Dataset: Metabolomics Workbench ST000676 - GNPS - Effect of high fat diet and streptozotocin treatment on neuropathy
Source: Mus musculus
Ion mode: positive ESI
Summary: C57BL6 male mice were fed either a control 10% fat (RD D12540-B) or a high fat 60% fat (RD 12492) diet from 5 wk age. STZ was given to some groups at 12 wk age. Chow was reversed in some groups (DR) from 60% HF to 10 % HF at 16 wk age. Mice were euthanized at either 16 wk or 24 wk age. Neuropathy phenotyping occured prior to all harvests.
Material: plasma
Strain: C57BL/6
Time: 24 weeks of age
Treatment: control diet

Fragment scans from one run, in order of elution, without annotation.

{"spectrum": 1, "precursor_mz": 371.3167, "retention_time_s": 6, "msms": [[59.0618, 436], [111.0424, 46], [129.0526, 154], [164.9509, 51], [166.9487, 316], [264.9230, 54], [266.9761, 77], [268.2549, 72], [268.9731, 999], [371.3143, 340]]}

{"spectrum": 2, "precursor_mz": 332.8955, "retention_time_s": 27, "msms": [[136.9398, 999], [168.9487, 30], [234.9178, 875], [273.0929, 25], [332.8959, 308]]}

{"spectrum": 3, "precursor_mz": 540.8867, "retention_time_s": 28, "msms": [[112.8962, 394], [136.9391, 283], [276.9015, 369], [278.9542, 244], [315.0788, 346], [315.0981, 391], [376.9314, 999], [443.0199, 315], [480.9708, 600], [540.8851, 458]]}

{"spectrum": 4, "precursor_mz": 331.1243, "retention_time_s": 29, "msms": [[104.9918, 872], [271.1022, 999], [331.1235, 782]]}

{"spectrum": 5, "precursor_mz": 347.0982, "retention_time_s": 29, "msms": [[120.9658, 999], [287.0771, 840], [347.0994, 581]]}

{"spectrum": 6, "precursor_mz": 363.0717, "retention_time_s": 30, "msms": [[136.9393, 999], [303.0517, 281], [346.0172, 58], [363.0737, 253]]}

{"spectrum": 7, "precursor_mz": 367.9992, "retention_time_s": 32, "msms": [[164.9566, 43], [234.0175, 36], [236.0342, 55], [263.9927, 19], [266.0079, 18], [278.0087, 174], [321.9984, 60], [324.0066, 52], [351.2433, 21], [368.0020, 999]]}

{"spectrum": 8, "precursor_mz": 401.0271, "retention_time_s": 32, "msms": [[78.9556, 80], [112.8961, 78], [136.9397, 473], [301.1251, 91], [303.0551, 142], [319.0965, 625], [341.0131, 295], [345.1479, 159], [383.9747, 84], [401.0282, 999]]}

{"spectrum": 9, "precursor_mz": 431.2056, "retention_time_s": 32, "msms": [[119.0842, 79], [133.0640, 999], [135.0774, 109], [204.9854, 55], [205.0599, 119], [279.1233, 183], [297.1349, 747], [371.1511, 51], [414.1855, 52], [431.2112, 588]]}

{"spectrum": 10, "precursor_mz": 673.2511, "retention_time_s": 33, "msms": [[409.1633, 160], [425.1367, 999], [437.1966, 53], [447.1197, 56], [453.1670, 43], [673.2491, 371]]}

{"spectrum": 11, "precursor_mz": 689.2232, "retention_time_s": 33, "msms": [[409.1650, 228], [410.1610, 21], [425.1358, 999], [437.1939, 147], [453.1691, 110], [689.2278, 188]]}

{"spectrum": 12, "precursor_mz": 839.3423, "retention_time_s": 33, "msms": [[425.1371, 639], [453.1685, 999], [839.3431, 120]]}

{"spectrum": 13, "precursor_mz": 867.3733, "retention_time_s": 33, "msms": [[451.7310, 32], [453.1684, 999], [454.0587, 23], [454.3965, 35], [454.8844, 156], [867.3756, 135]]}

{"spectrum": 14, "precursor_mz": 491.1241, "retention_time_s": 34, "msms": [[162.9548, 50], [174.9548, 36], [265.1152, 64], [357.0428, 28], [357.0577, 34], [369.0791, 44], [409.1641, 774], [473.1264, 32], [474.2369, 28], [491.1277, 999]]}

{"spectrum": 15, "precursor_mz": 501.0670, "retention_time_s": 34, "msms": [[114.8959, 161], [119.0846, 109], [275.1030, 121], [276.1982, 86], [371.2330, 428], [388.1765, 123], [425.1330, 999], [427.1443, 408], [483.2878, 251], [501.0656, 310]]}

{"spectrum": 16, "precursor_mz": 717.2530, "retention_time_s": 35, "msms": [[437.1927, 265], [438.1972, 85], [439.1996, 74], [453.1680, 999], [717.2560, 151]]}

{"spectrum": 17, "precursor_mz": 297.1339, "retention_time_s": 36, "msms": [[105.0689, 111], [133.0640, 999], [149.0217, 545], [150.0258, 526], [205.0829, 52], [206.0907, 143], [279.1228, 120], [279.2359, 81], [280.1628, 198], [297.1335, 531]]}

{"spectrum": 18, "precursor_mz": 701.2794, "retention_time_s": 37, "msms": [[287.1562, 29], [437.1946, 511], [453.1659, 999], [454.1716, 29], [455.1682, 137], [581.2244, 41], [581.2488, 66], [639.1274, 37], [641.1235, 49], [701.2805, 344]]}

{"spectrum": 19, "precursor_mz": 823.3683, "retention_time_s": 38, "msms": [[409.1620, 271], [437.1937, 999], [823.3727, 388]]}

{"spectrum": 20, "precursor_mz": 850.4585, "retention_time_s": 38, "msms": [[415.2114, 325], [416.2159, 704], [417.2177, 999], [418.2227, 691], [419.2249, 250], [433.2434, 423], [434.2446, 537], [435.2489, 472], [437.1932, 299], [850.4583, 974]]}

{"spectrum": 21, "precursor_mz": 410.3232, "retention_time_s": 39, "msms": [[135.1178, 21], [195.1335, 36], [215.1800, 27], [275.2035, 30], [321.2594, 29], [339.2679, 88], [357.2791, 999], [375.2884, 104], [393.3025, 37], [410.3273, 304]]}

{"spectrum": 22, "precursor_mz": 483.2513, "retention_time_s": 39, "msms": [[69.0456, 262], [119.0846, 136], [135.0797, 40], [281.1386, 23], [388.1893, 35], [415.2139, 297], [434.1498, 36], [434.1675, 23], [466.1887, 191], [483.2510, 999]]}

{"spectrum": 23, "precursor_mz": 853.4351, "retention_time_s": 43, "msms": [[437.1947, 723], [438.1987, 999], [439.2019, 703]]}

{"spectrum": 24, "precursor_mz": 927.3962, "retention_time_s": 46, "msms": [[453.1599, 172], [513.1201, 35], [513.1810, 999], [867.3641, 514], [927.3851, 614]]}

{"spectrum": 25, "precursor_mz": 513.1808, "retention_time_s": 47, "msms": [[185.0123, 18], [215.0371, 24], [233.0489, 23], [245.0394, 28], [275.0581, 24], [289.0738, 19], [319.0863, 72], [379.1059, 101], [453.1594, 461], [513.1810, 999]]}

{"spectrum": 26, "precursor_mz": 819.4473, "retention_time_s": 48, "msms": [[331.1312, 111], [332.1336, 66], [387.1937, 999], [388.1973, 849], [404.2218, 278], [405.2231, 240], [415.2130, 345], [416.2161, 436], [432.2416, 107], [433.2424, 143]]}

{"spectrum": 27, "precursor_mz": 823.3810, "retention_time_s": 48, "msms": [[409.1749, 212], [437.1949, 999], [823.3832, 541]]}

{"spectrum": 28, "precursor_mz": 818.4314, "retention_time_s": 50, "msms": [[119.0853, 31], [281.1385, 20], [331.1312, 88], [387.1942, 999], [404.2185, 339], [415.2124, 399], [416.2177, 23], [432.2416, 109], [801.4041, 39], [818.4312, 322]]}

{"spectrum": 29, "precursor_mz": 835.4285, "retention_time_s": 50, "msms": [[419.1832, 29], [420.1906, 57], [421.1711, 28], [421.2204, 999], [437.1952, 284], [835.4234, 679]]}

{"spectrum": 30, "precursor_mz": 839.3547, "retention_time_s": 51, "msms": [[424.1613, 28], [425.1484, 590], [453.1687, 999], [455.1715, 56], [839.3513, 419]]}
